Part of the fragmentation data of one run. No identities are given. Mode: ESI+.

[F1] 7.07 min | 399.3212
<peaks>
* 95.083 | 690
* 122.105 | 429
* 123.113 | 433
* 135.118 | 445
* 169.165 | 425
* 173.130 | 433
* 181.123 | 586
* 189.165 | 618
* 191.177 | 999
* 193.122 | 485
* 195.139 | 943
* 203.181 | 734
* 205.196 | 457
* 271.158 | 494
</peaks>

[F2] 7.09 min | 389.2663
<peaks>
* 88.051 | 78
* 97.100 | 78
* 113.097 | 77
* 149.020 | 81
* 156.073 | 74
* 163.145 | 85
* 175.148 | 74
* 275.197 | 98
* 311.271 | 138
* 316.696 | 86
* 343.218 | 150
* 364.267 | 78
* 387.285 | 233
* 389.265 | 999
</peaks>

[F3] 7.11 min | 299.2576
<peaks>
* 95.085 | 945
* 97.101 | 999
* 109.100 | 614
* 157.125 | 717
* 226.132 | 435
* 239.235 | 956
* 246.229 | 532
* 257.245 | 478
* 263.242 | 913
* 265.249 | 755
* 279.230 | 663
* 281.247 | 603
* 282.264 | 456
* 283.260 | 576
</peaks>

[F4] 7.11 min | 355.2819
<peaks>
* 95.086 | 136
* 135.114 | 108
* 161.138 | 106
* 189.162 | 96
* 228.070 | 85
* 258.260 | 96
* 331.299 | 125
* 335.855 | 86
* 337.271 | 96
* 339.292 | 105
* 353.249 | 102
* 353.353 | 102
* 353.694 | 87
* 355.280 | 999
</peaks>

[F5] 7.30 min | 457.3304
<peaks>
* 93.071 | 723
* 95.083 | 609
* 97.098 | 650
* 109.102 | 749
* 119.087 | 645
* 121.100 | 650
* 187.149 | 666
* 189.164 | 999
* 369.311 | 650
* 411.326 | 614
* 421.312 | 619
* 441.336 | 749
* 441.348 | 723
* 455.348 | 843
</peaks>

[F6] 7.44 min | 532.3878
<peaks>
* 108.086 | 891
* 115.074 | 392
* 117.091 | 937
* 137.106 | 514
* 166.129 | 908
* 175.133 | 903
* 204.154 | 999
* 233.172 | 886
* 234.183 | 352
* 262.198 | 463
* 291.217 | 315
* 435.365 | 443
* 529.354 | 372
* 530.349 | 309
</peaks>

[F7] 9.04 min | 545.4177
<peaks>
* 157.098 | 14
* 263.165 | 20
* 267.173 | 14
* 293.137 | 20
* 333.171 | 15
* 368.063 | 13
* 375.303 | 16
* 380.284 | 14
* 419.274 | 28
* 423.367 | 13
* 442.301 | 14
* 460.312 | 18
* 543.406 | 27
* 545.418 | 999
</peaks>

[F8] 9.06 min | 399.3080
<peaks>
* 130.978 | 26
* 139.144 | 25
* 145.107 | 28
* 157.102 | 28
* 178.174 | 37
* 293.136 | 26
* 299.160 | 64
* 329.210 | 25
* 379.319 | 38
* 392.322 | 28
* 397.287 | 33
* 397.341 | 35
* 397.377 | 36
* 399.308 | 999
</peaks>

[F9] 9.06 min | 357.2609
<peaks>
* 95.048 | 61
* 127.138 | 51
* 133.082 | 54
* 157.106 | 46
* 209.154 | 47
* 217.103 | 45
* 285.306 | 43
* 288.150 | 49
* 321.330 | 46
* 355.176 | 100
* 355.234 | 61
* 355.282 | 739
* 355.338 | 49
* 357.262 | 999
</peaks>

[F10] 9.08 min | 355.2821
<peaks>
* 85.101 | 35
* 97.100 | 36
* 163.097 | 37
* 188.106 | 39
* 223.117 | 36
* 241.132 | 34
* 301.217 | 39
* 311.208 | 51
* 313.830 | 45
* 336.278 | 36
* 353.194 | 38
* 353.220 | 43
* 353.260 | 34
* 355.283 | 999
</peaks>

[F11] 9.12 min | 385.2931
<peaks>
* 95.083 | 52
* 131.069 | 38
* 186.088 | 64
* 230.114 | 48
* 235.092 | 42
* 259.107 | 79
* 273.129 | 41
* 351.265 | 46
* 365.384 | 41
* 368.239 | 39
* 383.230 | 48
* 383.279 | 186
* 383.327 | 64
* 385.297 | 999
</peaks>

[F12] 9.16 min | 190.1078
<peaks>
* 87.044 | 249
* 88.074 | 104
* 112.079 | 108
* 121.974 | 212
* 130.083 | 750
* 131.092 | 99
* 135.089 | 97
* 148.088 | 157
* 149.080 | 115
* 150.089 | 138
* 172.094 | 138
* 179.077 | 108
* 188.242 | 90
* 190.106 | 999
</peaks>

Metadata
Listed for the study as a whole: Homo sapiens, environmental samples
Instrument: maXis
Study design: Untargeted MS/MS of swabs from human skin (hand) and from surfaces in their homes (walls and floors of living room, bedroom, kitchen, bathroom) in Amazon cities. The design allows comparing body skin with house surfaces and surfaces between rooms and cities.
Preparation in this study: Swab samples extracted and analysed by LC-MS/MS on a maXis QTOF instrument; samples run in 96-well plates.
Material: house wall surface
Study: Amazon skin and environmental samples
